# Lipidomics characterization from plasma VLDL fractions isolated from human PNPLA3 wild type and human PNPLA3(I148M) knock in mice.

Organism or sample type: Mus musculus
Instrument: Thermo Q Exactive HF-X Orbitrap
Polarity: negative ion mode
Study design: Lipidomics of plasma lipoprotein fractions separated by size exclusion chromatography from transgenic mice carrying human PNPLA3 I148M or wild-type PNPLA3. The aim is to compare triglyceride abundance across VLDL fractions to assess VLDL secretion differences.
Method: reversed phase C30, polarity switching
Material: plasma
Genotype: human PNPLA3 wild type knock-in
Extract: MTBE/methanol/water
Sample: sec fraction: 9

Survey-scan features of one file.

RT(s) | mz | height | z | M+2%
452 | 608.8468 | 2.7e5 | - | -
453 | 656.8233 | 2.4e5 | - | -
454 | 249.0512 | 2.6e5 | - | -
454 | 747.6185 | 2.4e5 | - | -
460 | 248.9008 | 8.4e5 | - | -
460 | 814.6027 | 2.2e5 | - | -
476 | 249.0477 | 7.9e5 | - | -
476 | 248.8956 | 3.2e5 | - | -
490 | 248.9495 | 2.8e5 | - | -
492 | 249.0466 | 8.3e5 | - | -
495 | 231.9317 | 2.2e6 | - | -
495 | 212.9106 | 1.1e6 | - | -
502 | 249.0515 | 2.5e5 | - | -
507 | 215.8683 | 1.2e6 | - | -
507 | 217.8653 | 6.9e5 | - | -
507 | 205.8394 | 6.3e5 | - | -
507 | 207.8366 | 5.9e5 | - | -
507 | 350.8683 | 4.2e5 | - | -
507 | 293.8853 | 4.2e5 | - | -
507 | 307.9373 | 3.4e5 | - | -
507 | 658.7147 | 2.4e5 | - | -
508 | 235.9261 | 1.5e7 | 1 | -
508 | 231.9317 | 9.8e6 | - | -
508 | 249.9768 | 7.7e6 | 1 | -
508 | 539.7880 | 5.9e6 | 1 | 8
508 | 352.8541 | 4.2e6 | 1 | -
508 | 500.7853 | 3.9e6 | 1 | 38
508 | 511.7928 | 3.8e6 | 1 | 9
508 | 346.8724 | 3.1e6 | - | -
508 | 225.8972 | 2.7e6 | - | -
508 | 348.8701 | 2.5e6 | - | -
508 | 469.7817 | 2.1e6 | 1 | -
508 | 348.8596 | 2.1e6 | - | -
508 | 498.7855 | 1.8e6 | 1 | -
508 | 557.8343 | 1.7e6 | 1 | -
508 | 553.8401 | 1.5e6 | 1 | 25
508 | 535.7937 | 1.4e6 | 1 | 86
508 | 210.8838 | 1.3e6 | - | -
508 | 233.9306 | 1.3e6 | - | -
508 | 465.7872 | 1.2e6 | 1 | 38
